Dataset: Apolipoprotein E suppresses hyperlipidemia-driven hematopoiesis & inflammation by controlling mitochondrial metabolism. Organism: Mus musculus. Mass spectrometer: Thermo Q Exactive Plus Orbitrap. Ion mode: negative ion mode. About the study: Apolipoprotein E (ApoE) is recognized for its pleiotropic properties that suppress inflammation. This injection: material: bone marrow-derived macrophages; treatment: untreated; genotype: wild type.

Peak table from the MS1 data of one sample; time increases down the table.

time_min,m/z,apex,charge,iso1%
3.10,381.3385,2.3e5,-,-
3.10,309.1021,2.0e5,-,-
3.10,417.2298,1.9e5,-,-
3.10,310.0609,1.8e5,-,-
3.10,399.2763,1.6e5,-,-
3.10,138.8904,1.5e5,-,-
3.10,325.2025,1.5e5,-,-
3.10,267.0721,1.5e5,-,-
3.10,254.0346,9.6e4,-,-
3.13,183.0051,8.3e5,-,-
3.13,195.0700,7.3e5,-,-
3.13,162.9827,6.8e5,-,-
3.13,228.0188,6.6e5,-,-
3.13,273.1711,4.8e5,-,-
3.13,307.1227,3.2e5,-,-
3.13,359.2965,2.8e5,-,-
3.13,357.2805,2.6e5,-,-
3.13,389.1980,2.3e5,-,-
3.13,311.1869,2.1e5,-,-
3.13,387.2766,1.7e5,-,-
3.13,209.0492,1.7e5,-,-
3.13,191.1081,1.6e5,-,-
3.13,60.0179,1.6e5,-,-
3.13,311.1174,1.4e5,-,-
3.13,348.0258,1.3e5,-,-
3.13,363.1489,1.2e5,-,-
3.15,291.1453,1.1e6,-,-
3.15,311.2961,7.9e5,1,21
3.15,309.2804,7.3e5,-,-
3.15,243.1604,6.8e5,-,-
3.15,297.2804,6.8e5,1,16
3.15,200.0125,6.5e5,-,-
3.15,269.1762,5.9e5,-,-
3.15,281.1437,4.7e5,-,-
3.15,283.0801,4.3e5,-,-
3.15,265.1119,4.2e5,-,-
3.15,343.2135,3.5e5,-,-
3.15,339.2914,3.2e5,-,-
3.15,393.2295,2.7e5,-,-
3.15,373.2606,2.3e5,-,-
3.15,341.1798,2.0e5,-,-
3.15,349.1452,1.9e5,-,-
3.15,419.2453,1.8e5,-,-
3.15,286.1302,1.8e5,-,-
3.15,351.1247,1.5e5,-,-
3.15,308.1720,1.4e5,-,-
3.15,387.3127,1.3e5,-,-
3.15,439.3802,1.2e5,-,-
3.18,255.1607,1.1e6,1,16
3.18,305.2489,9.2e5,-,-
3.18,248.0205,7.3e5,-,-
3.18,365.2683,6.6e5,-,-
3.18,239.1656,6.3e5,-,-
3.18,315.1819,6.0e5,-,-
3.18,181.0544,5.8e5,-,-
3.18,251.0963,4.9e5,-,-
3.18,307.2649,4.7e5,-,-
3.18,253.0759,4.7e5,-,-
3.18,295.2648,4.6e5,-,-
3.18,214.0031,4.4e5,-,-
3.18,293.1070,4.3e5,-,-
3.18,306.2524,3.2e5,-,-
3.18,489.3260,2.6e5,-,-
3.18,186.0411,2.4e5,-,-
3.18,179.0717,2.3e5,-,-
3.18,369.1938,2.2e5,-,-
3.18,373.0460,2.2e5,-,-
3.18,425.3648,2.1e5,-,-
3.18,207.1394,1.8e5,-,-
3.18,346.0297,1.7e5,-,-
3.18,277.1121,1.7e5,-,-
3.18,411.3489,1.7e5,-,-
3.18,387.2398,1.7e5,-,-
3.18,357.2654,1.6e5,-,-
3.18,399.2221,1.6e5,-,-
3.18,385.2245,1.5e5,-,-
3.18,433.2252,1.4e5,-,-
3.18,275.1140,1.3e5,-,-
3.18,401.2921,1.1e5,-,-
3.21,287.1060,9.6e5,1,18
3.21,421.1430,6.5e5,-,-
3.21,341.2705,5.0e5,-,-
3.21,207.1029,4.8e5,-,-
3.21,263.1691,3.9e5,-,-
3.21,447.1351,3.9e5,-,-
3.21,377.2373,3.7e5,-,-
3.21,193.0873,3.3e5,-,-
3.21,337.1066,3.1e5,-,-
3.21,283.2780,3.1e5,-,-
3.21,397.3334,2.8e5,-,-
3.21,379.2267,2.2e5,-,-
3.21,223.1343,2.1e5,-,-
3.21,327.1644,2.1e5,-,-
3.21,243.1161,1.9e5,-,-
3.21,319.2415,1.9e5,-,-
3.21,282.1351,1.7e5,-,-
3.21,237.1501,1.4e5,-,-
3.21,259.0826,1.3e5,-,-
3.24,182.0211,1.1e6,-,-
3.24,539.5051,8.3e5,-,-
3.24,236.0967,5.6e5,-,-
3.24,255.2453,5.3e5,-,-
3.24,301.2171,4.6e5,-,-
3.24,241.1554,3.9e5,-,-
3.24,327.2545,3.9e5,-,-
3.24,154.0638,3.8e5,-,-
3.24,327.1821,3.5e5,-,-
3.24,355.2861,3.3e5,-,-
3.24,346.1781,2.8e5,-,-
3.24,357.1495,2.7e5,-,-
3.24,641.4092,2.5e5,-,-
3.24,255.3457,2.5e5,-,-
3.24,316.2135,2.4e5,-,-
3.24,383.3177,2.3e5,-,-
3.24,371.1723,2.1e5,-,-
3.24,152.0356,1.9e5,-,-
3.24,216.0152,1.9e5,-,-
3.26,511.4739,1.1e6,-,-
3.26,499.2920,1.0e6,1,38
3.26,369.9810,1.0e6,-,-
3.26,337.2369,1.0e6,1,24
3.26,313.1663,5.2e5,-,-
3.26,299.2019,4.9e5,-,-
3.26,277.2175,3.9e5,-,-
3.26,491.3052,3.8e5,-,-
3.26,63.8097,3.8e5,-,-
3.26,747.5220,3.6e5,-,-
3.26,369.3022,3.4e5,-,-
3.26,461.2948,3.4e5,-,-
3.26,329.1982,3.4e5,-,-
3.26,505.1358,2.7e5,-,-
3.26,303.1608,2.5e5,-,-
3.26,279.0913,2.3e5,-,-
3.26,339.1225,2.3e5,-,-
3.26,359.2449,2.1e5,-,-
3.26,60.2875,1.9e5,-,-
3.26,217.0722,1.7e5,-,-
3.29,165.0412,9.9e5,-,-
3.29,225.0624,8.4e5,-,-
3.29,313.2390,8.4e5,-,-
3.29,167.0386,8.1e5,-,-
3.29,171.1030,7.4e5,-,-
3.29,251.2020,6.1e5,-,-
3.29,271.0826,5.2e5,-,-
3.29,311.1506,5.2e5,-,-
3.29,235.0653,5.2e5,-,-
3.29,301.1662,5.2e5,-,-
3.29,311.2598,4.7e5,-,-
3.29,345.2290,4.4e5,-,-
3.29,225.1137,4.2e5,-,-
3.29,187.0979,4.2e5,-,-
3.29,331.2134,3.5e5,-,-
3.29,228.0519,3.3e5,-,-
3.29,325.2755,3.2e5,-,-
3.29,369.1567,3.2e5,-,-
3.29,297.1350,3.1e5,-,-
3.29,361.1879,2.7e5,-,-
3.29,383.2813,2.4e5,-,-
3.29,291.1972,2.4e5,-,-
3.29,211.0980,2.3e5,-,-
3.29,167.1444,2.3e5,-,-
3.29,295.0863,2.3e5,-,-
3.29,108.9021,2.0e5,-,-
3.29,341.0708,1.8e5,-,-
3.29,371.2811,1.8e5,-,-
3.29,339.2550,1.8e5,-,-
3.29,401.2191,1.7e5,-,-
3.29,345.1564,1.7e5,-,-
3.29,387.2036,1.6e5,-,-
3.29,110.8992,1.6e5,-,-
3.29,353.2705,1.6e5,-,-
3.29,133.0524,1.5e5,-,-
3.32,461.1829,8.8e5,1,26
3.32,239.2020,7.2e5,-,-
3.32,253.1451,7.0e5,-,-
3.32,287.2232,5.9e5,-,-
3.32,299.2233,5.8e5,-,-
3.32,497.2758,3.7e5,-,-
3.32,249.1862,3.6e5,-,-
3.32,323.1903,3.5e5,-,-
3.32,305.1763,3.1e5,-,-
3.32,237.0811,2.9e5,-,-
3.32,302.1437,2.1e5,-,-
3.32,325.2391,2.1e5,-,-
3.32,351.1126,1.6e5,-,-
3.32,281.1075,1.3e5,-,-
3.32,92.9282,1.0e5,-,-
3.35,273.1864,1.1e6,-,-
3.35,169.0874,5.8e5,-,-
3.35,168.0306,5.0e5,-,-
3.35,213.9641,3.5e5,-,-
3.35,299.0270,2.3e5,-,-
3.35,511.2554,1.5e5,-,-
3.35,160.9118,1.4e5,-,-
3.35,165.0561,1.3e5,-,-
3.35,125.0974,1.2e5,-,-
3.35,393.2318,1.2e5,-,-
3.35,102.0197,1.1e5,-,-
3.35,471.3336,9.1e4,-,-
3.38,135.0454,1.0e6,-,-
